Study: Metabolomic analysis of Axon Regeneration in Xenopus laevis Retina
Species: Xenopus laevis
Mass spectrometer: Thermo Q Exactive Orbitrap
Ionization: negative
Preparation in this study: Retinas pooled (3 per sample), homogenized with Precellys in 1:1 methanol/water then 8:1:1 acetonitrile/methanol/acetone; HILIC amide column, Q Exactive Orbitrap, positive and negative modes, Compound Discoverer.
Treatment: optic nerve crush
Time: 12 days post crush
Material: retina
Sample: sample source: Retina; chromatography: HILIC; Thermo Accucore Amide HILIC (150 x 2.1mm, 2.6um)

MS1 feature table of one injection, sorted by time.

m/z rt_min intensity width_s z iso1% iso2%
166.0037 0.73 3.0e4 9 - - -
156.8727 0.73 2.9e4 9 - - -
138.0186 0.73 2.9e4 5 - - -
182.9878 0.73 2.8e4 7 - - -
362.9697 0.73 2.8e4 19 - - -
118.0035 0.73 2.8e4 12 - - -
352.0727 0.73 2.7e4 12 - - -
158.9776 0.73 2.7e4 10 - - -
209.0613 0.73 2.7e4 5 - - -
84.0078 0.73 2.6e4 10 - - -
235.9259 0.73 2.6e4 9 - - -
87.7186 0.73 2.5e4 19 - - -
636.3693 0.73 2.4e4 9 - - -
387.0259 0.73 2.4e4 9 - - -
87.7192 0.73 2.4e4 12 - - -
287.0780 0.73 2.3e4 8 - - -
158.0715 0.73 2.2e4 6 - - -
419.2206 0.73 2.1e4 9 - - -
443.6782 0.73 2.0e4 6 - - -
100.9028 0.73 2.0e4 7 - - -
119.9458 0.73 2.0e4 10 - - -
223.0021 0.73 2.0e4 9 - - -
472.0382 0.73 1.8e4 8 - - -
103.0137 0.73 1.8e4 9 - - -
144.9225 0.73 1.8e4 21 - - -
179.8779 0.73 1.7e4 3 - - -
170.0713 0.73 1.7e4 7 - - -
240.9931 0.73 1.7e4 7 - - -
197.9225 0.73 1.6e4 4 - - -
318.0874 0.73 1.6e4 6 - - -
224.0770 0.73 1.5e4 12 - - -
159.0654 0.73 1.5e4 7 - - -
439.6841 0.73 1.4e4 10 - - -
170.9434 0.73 1.4e4 8 - - -
789.4707 0.74 2.7e4 13 - - -
252.1086 0.74 1.4e4 17 - - -
186.1030 0.78 3.9e5 5 - - -
187.0412 0.78 1.4e5 9 - - -
122.9746 0.78 6.6e4 7 - - -
107.9926 0.78 5.1e4 6 - - -
172.1100 0.78 3.6e4 8 - - -
314.1125 0.78 2.6e4 6 - - -
115.0025 0.78 2.6e4 10 - - -
104.9527 0.78 1.9e4 8 - - -
114.0162 0.78 1.7e4 7 - - -
179.8409 0.78 1.5e4 7 - - -
131.0345 0.78 1.2e4 8 - - -
326.1876 0.80 1.9e5 14 - - -
126.9039 0.80 1.2e5 6 - - -
182.9961 0.80 1.1e5 5 - - -
224.8029 0.80 8.2e4 4 - - -
287.7466 0.80 6.2e4 4 - - -
289.7436 0.80 5.3e4 3 - - -
197.8020 0.81 7.4e4 6 - - -
129.9747 0.81 5.3e4 8 - - -
248.9604 0.81 5.1e4 6 - - -
102.9556 0.81 4.6e4 5 - - -
269.1217 0.81 3.9e4 7 - - -
94.9238 0.81 2.4e4 8 - - -
309.1015 0.83 1.3e5 12 1 17 -
197.8026 0.83 1.0e5 10 - - -
134.8936 0.83 7.6e4 4 - - -
230.7659 0.83 6.0e4 5 - - -
234.7613 0.83 5.1e4 4 - - -
232.7636 0.83 5.1e4 9 - - -
194.9052 0.83 3.3e4 9 - - -
393.1127 0.83 2.2e4 10 - - -
226.9781 0.83 2.0e4 6 - - -
199.7974 0.83 1.9e4 15 - - -
251.0958 0.83 1.6e4 15 - - -
197.7973 0.83 1.5e4 8 - - -
188.0446 0.83 1.3e4 17 - - -
82.9706 0.85 3.4e5 6 - - -
594.3221 0.85 1.5e5 5 1 38 -
135.9699 0.85 1.5e5 8 - - -
82.9528 0.85 1.2e5 3 - - -
438.2433 0.85 9.4e4 8 - - -
195.8055 0.85 8.7e4 4 - - -
139.0060 0.85 7.9e4 7 - - -
208.9341 0.85 7.0e4 8 - - -
87.0022 0.85 6.4e4 5 - - -
173.8282 0.85 3.7e4 6 - - -
210.9312 0.85 2.6e4 14 - - -
424.2259 0.85 2.2e4 12 - - -
86.0058 0.85 1.9e4 8 - - -
339.2331 0.85 1.6e4 9 - - -
87.7214 0.85 1.5e4 19 - - -
435.2059 0.85 1.2e4 16 - - -
181.8758 0.85 1.2e4 8 - - -
79.9555 0.88 1.2e4 13 - - -
207.0116 0.90 2.3e4 4 - - -
156.9956 0.92 2.8e5 7 1 6 -
190.9569 0.92 1.9e5 8 1 10 29
200.1188 0.92 9.6e4 6 - - -
423.2228 0.92 5.6e4 12 - - -
489.2777 0.92 4.6e4 9 1 36 -
217.0420 0.92 4.3e4 5 - - -
332.0908 0.92 3.1e4 5 - - -
169.8732 0.92 3.0e4 10 - - -
232.9316 0.92 2.5e4 5 - - -
